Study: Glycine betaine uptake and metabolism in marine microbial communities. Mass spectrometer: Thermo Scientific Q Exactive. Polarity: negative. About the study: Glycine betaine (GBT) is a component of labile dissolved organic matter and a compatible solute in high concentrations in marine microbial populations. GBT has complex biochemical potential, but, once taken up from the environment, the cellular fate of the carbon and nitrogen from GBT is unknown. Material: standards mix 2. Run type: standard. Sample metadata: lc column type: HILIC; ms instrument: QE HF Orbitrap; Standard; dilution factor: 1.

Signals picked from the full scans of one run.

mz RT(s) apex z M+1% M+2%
281.249 123 1.1e5 - - -
247.119 124 6.5e5 - - -
61.017 124 6.4e5 - - -
368.081 124 1.9e5 - - -
80.011 124 1.4e5 - - -
202.959 125 4.1e5 - - -
240.043 125 3.8e5 - - -
350.115 125 1.2e5 - - -
89.023 125 1.1e5 - - -
188.071 126 6.6e5 - - -
217.108 126 4.6e5 - - -
131.070 126 2.7e5 - - -
177.091 126 2.6e5 - - -
103.039 127 7.3e5 - - -
275.114 127 3.0e5 - - -
165.040 127 2.6e5 - - -
153.018 128 5.0e5 - - -
197.118 128 2.2e5 - - -
145.086 128 1.2e5 - - -
78.918 128 1.0e5 - - -
96.976 129 1.0e5 - - -
129.091 130 6.6e5 - - -
144.056 130 3.2e5 - - -
162.950 130 2.6e5 - - -
200.038 130 1.2e5 - - -
239.113 130 7.9e4 - - -
157.051 131 8.1e5 - - -
131.035 131 8.0e5 - - -
186.078 131 8.0e5 - - -
147.067 131 7.7e5 - - -
110.035 131 7.6e5 - - -
171.067 131 7.6e5 - - -
68.013 131 7.2e5 - - -
159.067 131 7.1e5 - - -
148.051 131 7.0e5 - - -
81.045 131 6.9e5 - - -
150.066 131 6.0e5 - - -
123.055 131 5.9e5 - - -
124.051 131 5.9e5 - - -
118.040 131 5.8e5 - - -
138.066 131 5.5e5 - - -
122.035 131 5.2e5 - - -
95.024 131 5.0e5 - - -
162.066 131 5.0e5 - - -
177.077 131 4.6e5 - - -
173.082 131 4.6e5 - - -
198.078 131 4.1e5 - - -
107.024 131 4.0e5 - - -
175.062 131 3.9e5 - - -
96.056 131 3.3e5 - - -
121.040 131 3.2e5 - - -
108.056 131 3.2e5 - - -
162.078 131 3.2e5 - - -
134.071 131 3.0e5 - - -
246.081 131 2.6e5 - - -
97.040 131 2.6e5 - - -
161.046 131 2.3e5 - - -
244.119 131 2.2e5 - - -
190.073 131 2.1e5 - - -
213.073 131 1.5e5 - - -
239.106 131 1.5e5 - - -
72.992 131 1.2e5 - - -
245.109 131 1.2e5 - - -
144.044 131 1.0e5 - - -
233.103 132 4.3e5 - - -
202.051 132 2.3e5 - - -
61.998 132 2.2e5 - - -
560.876 132 1.7e5 - - -
217.071 133 7.9e5 - - -
215.092 133 5.4e5 - - -
146.024 133 1.1e5 - - -
201.113 134 6.5e5 - - -
303.114 134 3.0e5 - - -
336.328 134 1.4e5 - - -
117.018 134 1.1e5 - - -
61.027 135 3.2e5 - - -
331.109 135 2.9e5 - - -
87.008 135 1.1e5 - - -
213.113 136 4.0e5 - - -
287.083 136 2.5e5 - - -
80.916 136 1.8e5 - - -
72.992 136 1.7e5 - - -
281.249 136 1.2e5 - - -
159.066 137 5.1e5 - - -
317.094 137 2.2e5 - - -
138.019 137 2.1e5 - - -
60.870 138 6.3e5 - - -
105.045 138 5.3e5 - - -
131.035 138 5.2e5 - - -
171.067 138 3.9e5 - - -
203.092 138 3.7e5 - - -
60.956 138 3.3e5 - - -
271.088 138 2.8e5 - - -
102.055 138 1.6e5 - - -
287.076 138 1.5e5 - - -
171.102 138 1.3e5 - - -
135.067 138 1.3e5 - - -
191.071 139 7.1e5 - - -
164.035 139 2.9e5 - - -
193.050 139 2.9e5 - - -
175.097 139 1.6e5 - - -
299.083 139 1.2e5 - - -
227.903 140 2.1e5 - - -
95.979 140 2.1e5 - - -
275.114 140 2.0e5 - - -
162.055 140 1.9e5 - - -
239.140 140 1.5e5 - - -
225.007 141 2.0e5 - - -
232.065 142 2.2e5 - - -
118.926 142 1.0e5 - - -
96.959 143 2.1e5 - - -
132.044 143 9.9e4 - - -
60.978 144 2.6e5 - - -
87.019 144 1.3e5 - - -
174.055 145 4.6e5 - - -
131.070 145 1.4e5 - - -
228.932 145 1.1e5 - - -
201.076 145 4.9e5 - - -
229.072 145 4.1e5 - - -
193.086 145 2.4e5 - - -
89.023 146 1.2e5 - - -
135.044 147 8.6e5 - - -
363.099 147 8.5e5 1 20 -
221.185 147 1.8e5 - - -
83.013 147 1.8e5 - - -
206.082 148 7.0e5 - - -
269.067 148 5.1e5 - - -
271.083 149 1.9e5 - - -
87.008 149 1.2e5 - - -
146.024 150 3.0e5 - - -
80.916 151 1.8e5 - - -
78.918 152 1.7e5 - - -
118.040 155 5.5e5 - - -
71.013 155 2.5e5 - - -
227.898 155 2.2e5 - - -
116.049 155 1.5e5 - - -
61.008 156 1.4e5 - - -
157.086 156 1.2e5 - - -
149.000 157 3.5e5 - - -
60.979 157 2.6e5 - - -
277.068 157 2.0e5 - - -
90.009 158 2.6e5 - - -
114.935 158 7.0e5 - - -
60.870 158 6.6e5 - - -
152.996 158 4.5e5 - - -
214.080 158 2.3e5 - - -
154.993 158 2.2e5 - - -
123.080 158 1.7e5 - - -
133.051 159 8.7e5 - - -
136.051 159 8.2e5 - - -
237.124 159 8.0e5 - - -
130.040 159 7.6e5 - - -
163.062 159 7.4e5 - - -
148.051 159 6.9e5 - - -
269.067 159 6.5e5 - - -
186.078 159 5.9e5 - - -
159.067 159 5.2e5 - - -
157.051 159 5.1e5 - - -
122.035 159 4.4e5 - - -
175.062 159 4.4e5 - - -
96.056 159 4.0e5 - - -
108.019 159 3.9e5 - - -
187.061 159 3.7e5 - - -
138.066 159 3.7e5 - - -
173.082 159 3.5e5 - - -
74.990 159 3.4e5 - - -
202.073 159 3.3e5 - - -
144.056 159 3.3e5 - - -
198.078 159 3.1e5 - - -
172.062 159 3.1e5 - - -
162.066 159 3.1e5 - - -
116.024 159 2.6e5 - - -
97.040 159 2.4e5 - - -
185.082 159 2.4e5 - - -
146.071 159 2.4e5 - - -
135.067 159 2.3e5 - - -
162.078 159 2.1e5 - - -
125.034 159 1.8e5 - - -
188.093 159 1.7e5 - - -
183.067 159 1.6e5 - - -
88.003 159 1.5e5 - - -
161.046 159 1.2e5 - - -
165.077 159 1.2e5 - - -
124.010 160 8.6e5 - - -
338.092 160 8.4e5 - - -
83.013 160 6.2e5 - - -
129.055 160 6.0e5 - - -
188.035 160 4.1e5 - - -
205.071 160 3.0e5 - - -
143.070 160 2.8e5 - - -
93.000 160 2.7e5 - - -
217.071 160 2.6e5 - - -
92.020 160 2.3e5 - - -
96.959 160 2.0e5 - - -
154.086 160 1.8e5 - - -
229.072 160 1.5e5 - - -
124.051 161 3.9e5 - - -
134.894 161 2.9e5 - - -
115.039 161 2.8e5 - - -
141.055 161 1.3e5 - - -
